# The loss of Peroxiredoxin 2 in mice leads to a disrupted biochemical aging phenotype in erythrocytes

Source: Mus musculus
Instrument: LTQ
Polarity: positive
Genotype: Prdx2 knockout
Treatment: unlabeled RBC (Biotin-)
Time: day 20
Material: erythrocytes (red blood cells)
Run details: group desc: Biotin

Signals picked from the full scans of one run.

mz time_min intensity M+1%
342.1 1.86 1.2e4 -
359.1 1.86 1.2e4 -
243.3 1.86 4.4e4 -
345.3 1.86 2.0e4 -
321.9 1.86 1.6e4 -
336.1 1.86 1.4e4 -
305.0 1.86 1.3e4 -
410.6 1.87 2.6e4 -
391.0 1.87 1.8e4 -
354.1 1.87 1.2e4 -
125.1 1.88 1.3e4 -
432.1 1.88 1.2e4 42
278.4 1.88 1.8e4 -
419.1 1.90 2.4e4 34
380.2 1.90 2.0e4 -
118.1 1.91 2.1e4 -
225.1 1.91 2.0e4 -
119.1 1.92 2.8e4 -
410.0 1.92 1.5e4 -
805.6 1.92 1.2e4 -
475.1 1.92 2.0e4 -
411.9 1.94 2.0e4 20
160.1 1.95 2.0e4 -
805.1 1.96 1.1e4 -
148.2 1.98 3.0e4 -
209.1 1.98 2.3e4 -
231.1 1.99 4.6e4 -
246.1 1.99 1.5e4 -
121.1 2.00 6.3e4 -
394.4 2.01 5.3e4 -
179.1 2.01 2.4e4 -
411.0 2.02 3.1e4 -
276.1 2.02 3.1e4 30
316.2 2.02 2.9e4 31
409.1 2.04 1.9e4 -
410.2 2.04 1.7e4 -
411.4 2.05 3.3e4 -
242.1 2.05 1.8e4 -
319.0 2.05 1.1e4 -
445.1 2.06 5.0e4 21
162.1 2.07 2.5e4 -
205.1 2.08 5.8e4 -
293.2 2.08 2.5e4 -
412.4 2.08 1.6e4 -
259.8 2.08 1.4e4 -
206.1 2.09 2.5e4 -
201.0 2.10 3.0e4 -
411.8 2.10 2.4e4 -
229.0 2.11 4.8e4 -
255.1 2.11 3.2e4 -
230.0 2.11 2.0e4 -
228.3 2.12 2.9e4 -
392.1 2.12 1.4e4 -
411.4 2.15 3.7e4 -
339.0 2.15 1.2e4 -
222.0 2.16 1.8e4 -
410.4 2.16 1.7e4 -
329.1 2.16 1.2e4 -
141.2 2.17 1.5e4 -
146.1 2.18 7.9e4 -
145.1 2.18 2.5e4 -
223.0 2.19 3.2e4 -
300.3 2.20 4.5e4 14
329.8 2.20 2.5e4 -
411.7 2.20 2.4e4 -
191.1 2.20 1.8e4 -
410.9 2.20 1.6e4 -
380.1 2.21 1.3e4 -
394.4 2.22 6.7e4 -
409.5 2.22 1.5e4 -
340.2 2.22 1.2e4 -
389.2 2.22 1.1e4 -
603.8 2.22 4.6e4 -
315.9 2.22 3.0e4 27
605.1 2.22 2.0e4 30
517.8 2.22 1.9e4 -
312.1 2.22 1.8e4 -
323.2 2.22 1.4e4 -
340.9 2.22 1.3e4 -
308.1 2.22 1.3e4 -
518.9 2.22 1.2e4 -
345.0 2.22 1.2e4 23
357.6 2.22 1.2e4 -
604.3 2.23 2.6e4 -
309.0 2.23 1.3e4 -
425.9 2.23 1.3e4 -
517.1 2.23 1.2e4 -
343.1 2.23 1.2e4 -
294.9 2.23 1.2e4 -
369.2 2.23 1.1e4 -
318.1 2.23 1.1e4 -
521.8 2.23 1.1e4 -
232.1 2.24 2.2e4 -
390.1 2.24 1.2e4 -
138.2 2.24 2.2e4 -
304.0 2.25 1.6e4 -
117.1 2.26 3.1e4 -
412.0 2.26 2.1e4 -
256.0 2.26 8.7e4 22
261.1 2.26 1.4e4 -
316.2 2.27 9.2e4 22
445.1 2.27 3.9e4 -
275.1 2.28 2.3e4 -
284.1 2.28 1.8e4 -
289.1 2.28 1.1e4 -
176.0 2.29 2.2e4 -
243.2 2.29 1.2e4 -
244.0 2.30 3.6e4 -
259.9 2.30 1.6e4 -
523.9 2.30 1.2e4 -
233.3 2.30 2.3e4 -
403.6 2.30 1.1e4 -
148.2 2.32 3.4e4 -
245.1 2.32 2.4e4 -
328.2 2.32 1.2e4 -
156.2 2.33 1.1e4 -
599.4 2.33 1.6e4 -
246.1 2.34 2.7e4 -
447.1 2.34 1.1e4 -
248.0 2.35 1.1e4 -
411.5 2.37 4.0e4 -
410.2 2.37 1.7e4 -
394.4 2.38 6.6e4 -
409.0 2.39 1.4e4 -
224.0 2.40 3.1e4 -
161.0 2.40 2.2e4 -
445.1 2.40 6.2e4 32
172.2 2.42 3.4e4 -
533.1 2.42 1.2e4 41
386.6 2.43 1.3e4 -
236.1 2.43 1.2e4 -
121.1 2.44 5.7e4 -
385.9 2.44 2.5e4 -
218.1 2.44 2.4e4 -
411.0 2.45 2.8e4 -
162.1 2.45 2.4e4 -
409.9 2.45 1.3e4 -
445.1 2.46 7.9e4 19
134.1 2.46 2.4e4 -
122.2 2.46 1.8e4 -
278.2 2.46 1.5e4 -
416.2 2.48 2.1e4 -
329.4 2.48 1.5e4 -
350.3 2.48 1.2e4 -
242.1 2.48 1.1e4 -
259.2 2.48 1.1e4 -
300.1 2.49 6.5e4 -
261.1 2.49 2.5e4 -
301.0 2.49 2.4e4 -
507.7 2.49 2.2e4 16
410.6 2.49 1.8e4 -
283.1 2.49 1.1e4 -
206.1 2.50 7.3e4 -
201.0 2.50 6.1e4 -
319.2 2.50 1.6e4 -
297.1 2.50 1.3e4 -
160.1 2.51 3.2e4 -
328.1 2.51 2.4e4 -
177.0 2.51 2.3e4 -
234.0 2.53 6.5e4 26
199.0 2.54 6.4e4 -
144.2 2.54 1.4e4 -
474.0 2.54 1.8e4 42
225.1 2.55 1.7e4 -
329.9 2.56 2.3e4 -
394.5 2.57 7.9e4 -
284.0 2.57 4.9e4 -
227.1 2.57 3.8e4 -
228.1 2.57 3.2e4 -
258.0 2.57 1.8e4 -
409.1 2.57 1.8e4 -
255.2 2.57 1.6e4 -
239.1 2.57 1.5e4 -
811.0 2.57 1.2e4 -
274.2 2.57 1.1e4 -
214.0 2.58 4.1e4 -
179.1 2.58 3.4e4 -
215.0 2.58 3.3e4 -
219.1 2.58 3.2e4 -
220.0 2.58 2.1e4 -
192.1 2.59 8.4e4 22
300.0 2.59 3.9e4 -
299.0 2.59 2.9e4 -
300.9 2.59 2.8e4 -
304.0 2.59 2.5e4 -
372.2 2.59 1.1e4 -
261.1 2.60 8.9e4 21
358.0 2.60 6.6e4 -
337.8 2.60 6.5e4 37
584.9 2.60 4.2e4 -
557.6 2.60 3.0e4 42
229.0 2.60 2.8e4 -
444.9 2.60 2.2e4 -
421.1 2.60 2.1e4 -
438.8 2.60 2.0e4 -
303.2 2.60 1.9e4 -
272.1 2.60 1.9e4 -
448.8 2.60 1.8e4 -
447.8 2.60 1.7e4 -
440.0 2.60 1.5e4 36
271.1 2.60 1.4e4 -
447.0 2.60 1.4e4 -
269.1 2.60 1.3e4 -
282.2 2.60 1.2e4 -
449.8 2.60 1.2e4 -
388.2 2.60 1.2e4 -
366.1 2.60 1.1e4 -
190.1 2.61 8.2e4 -
353.9 2.61 7.0e4 26
586.2 2.61 3.2e4 27
584.3 2.61 2.2e4 -
426.0 2.61 2.1e4 -
410.3 2.61 2.1e4 -
285.1 2.61 1.9e4 -
364.2 2.61 1.7e4 -
302.9 2.61 1.7e4 -
365.4 2.61 1.5e4 -
439.4 2.61 1.4e4 -
579.8 2.61 1.3e4 -
375.0 2.61 5.7e4 -
183.1 2.61 3.0e4 -
374.2 2.61 2.7e4 -
301.8 2.61 2.5e4 -
415.1 2.61 1.5e4 -
306.1 2.61 1.4e4 -
298.1 2.61 1.3e4 -
404.5 2.61 1.1e4 -
597.1 2.61 1.1e4 -
574.8 2.62 6.6e4 28
589.9 2.62 3.0e4 -
774.4 2.62 2.3e4 -
329.4 2.62 2.3e4 -
431.2 2.62 2.2e4 34
433.3 2.62 1.9e4 -
230.1 2.62 1.7e4 -
429.8 2.62 1.7e4 -
758.7 2.62 1.1e4 -
390.1 2.63 8.6e4 -
244.9 2.63 7.1e4 -
315.9 2.63 6.5e4 25
223.1 2.63 6.5e4 -
386.6 2.63 6.4e4 42
568.9 2.63 5.8e4 -
591.0 2.63 5.6e4 25
614.8 2.63 4.1e4 -
609.1 2.63 4.0e4 49
622.9 2.63 3.7e4 40
319.0 2.63 3.7e4 -
639.4 2.63 3.5e4 -
216.1 2.63 3.4e4 -
406.3 2.63 3.1e4 -
569.6 2.63 2.5e4 39
382.1 2.63 2.4e4 -
600.8 2.63 2.3e4 -
608.2 2.63 2.2e4 -
428.7 2.63 2.2e4 -
302.0 2.63 2.1e4 -
596.4 2.63 2.0e4 -
431.0 2.63 2.0e4 38
312.4 2.63 1.8e4 -
567.7 2.63 1.8e4 -
612.1 2.63 1.7e4 -
288.0 2.63 1.5e4 -
549.0 2.63 1.4e4 -
618.9 2.63 1.4e4 -
776.0 2.63 1.3e4 -
286.9 2.63 1.3e4 -
595.1 2.63 1.3e4 -
604.1 2.63 1.1e4 -
367.0 2.63 6.3e4 -
244.0 2.63 4.9e4 -
574.2 2.63 4.8e4 -
422.0 2.63 4.5e4 -
407.0 2.63 3.3e4 -
423.1 2.63 2.2e4 38
453.7 2.63 2.0e4 -
611.0 2.63 1.6e4 -
601.9 2.63 1.6e4 -
420.2 2.63 1.5e4 -
433.0 2.63 1.4e4 -
440.5 2.63 1.3e4 -
413.2 2.63 1.3e4 -
273.5 2.63 1.2e4 -
292.1 2.63 1.1e4 -
594.4 2.63 1.1e4 -
434.2 2.63 1.1e4 -
286.2 2.64 1.5e4 -
314.0 2.64 1.4e4 -
596.1 2.64 1.2e4 -
479.2 2.65 2.0e4 26
480.2 2.65 1.1e4 -
215.1 2.65 1.9e4 -
195.1 2.66 8.0e4 -
191.1 2.66 3.1e4 -
160.1 2.66 2.9e4 -
192.1 2.66 2.5e4 -
268.1 2.67 4.8e4 -
273.1 2.67 1.3e4 -
344.1 2.68 6.1e4 21
121.1 2.68 4.0e4 -
410.6 2.68 2.7e4 -
404.2 2.68 2.6e4 26
235.1 2.68 1.6e4 -
278.4 2.68 1.5e4 -
209.9 2.69 4.3e4 -
357.2 2.69 3.4e4 -
177.0 2.69 2.4e4 -
161.0 2.69 2.3e4 -
258.0 2.69 2.3e4 -
363.2 2.69 1.7e4 -
211.0 2.69 1.5e4 -
259.1 2.69 1.5e4 -
280.1 2.69 1.4e4 -
272.2 2.69 1.2e4 -
267.3 2.69 1.1e4 -
411.1 2.71 3.7e4 -
372.3 2.71 1.4e4 -
487.1 2.71 1.2e4 -
209.1 2.71 3.9e4 -
219.1 2.71 2.2e4 -
418.4 2.71 1.2e4 -
654.0 2.72 2.0e4 -
242.2 2.72 1.1e4 -
156.1 2.73 2.6e4 -
385.8 2.73 4.2e4 -
333.7 2.73 3.9e4 -
299.1 2.73 2.7e4 -
478.0 2.73 2.3e4 27
361.9 2.73 2.2e4 -
312.2 2.73 1.5e4 -
513.7 2.73 1.4e4 -
367.9 2.74 7.7e4 37
383.8 2.74 5.5e4 -
132.1 2.74 4.6e4 -
853.0 2.74 2.8e4 -
427.1 2.74 2.8e4 -
499.9 2.74 2.5e4 -
301.3 2.74 2.3e4 -
140.2 2.74 2.2e4 -
367.0 2.74 2.1e4 -
490.1 2.74 1.9e4 -
425.1 2.74 1.9e4 -
454.8 2.74 1.8e4 -
344.0 2.74 1.6e4 -
289.0 2.74 1.5e4 -
507.1 2.74 1.4e4 -
655.0 2.74 1.4e4 -
317.3 2.74 1.3e4 -
314.0 2.74 1.3e4 -
430.1 2.74 1.3e4 -
476.7 2.74 1.3e4 -
469.5 2.74 1.1e4 -
525.8 2.74 1.1e4 -
222.0 2.75 8.5e4 -
259.8 2.75 7.0e4 -
415.9 2.75 4.6e4 -
305.8 2.75 4.5e4 -
349.8 2.75 3.5e4 -
286.0 2.75 2.3e4 -
503.9 2.75 2.2e4 -
497.9 2.75 1.9e4 -
482.9 2.75 1.8e4 -
355.9 2.75 1.8e4 -
387.8 2.75 1.8e4 23
331.9 2.75 1.7e4 -
457.2 2.75 1.7e4 -
340.9 2.75 1.4e4 -
849.6 2.75 1.4e4 -
501.7 2.75 1.3e4 -
454.1 2.75 1.3e4 -
502.7 2.75 1.1e4 -
281.0 2.75 1.1e4 -
366.8 2.75 4.3e4 -
369.8 2.75 3.5e4 -
260.9 2.75 3.3e4 -
330.9 2.75 3.2e4 -
371.7 2.75 3.1e4 -
350.2 2.75 2.9e4 -
413.5 2.75 1.9e4 -
225.1 2.75 1.9e4 -
310.2 2.75 1.7e4 -
387.2 2.75 1.4e4 -
364.0 2.75 1.2e4 -
104.2 2.76 2.8e4 -
261.9 2.76 1.7e4 -
308.1 2.76 1.7e4 -
238.1 2.76 1.6e4 -
500.9 2.76 1.2e4 -
296.0 2.76 1.1e4 -
309.1 2.77 1.2e4 -
412.0 2.77 2.2e4 -
132.2 2.77 2.0e4 -
101.3 2.78 2.4e4 -
328.1 2.78 1.8e4 -
122.2 2.78 1.4e4 -
412.8 2.79 1.4e4 -
272.1 2.79 1.2e4 -
430.3 2.79 6.9e4 21
188.0 2.79 3.2e4 -
284.5 2.79 1.3e4 -
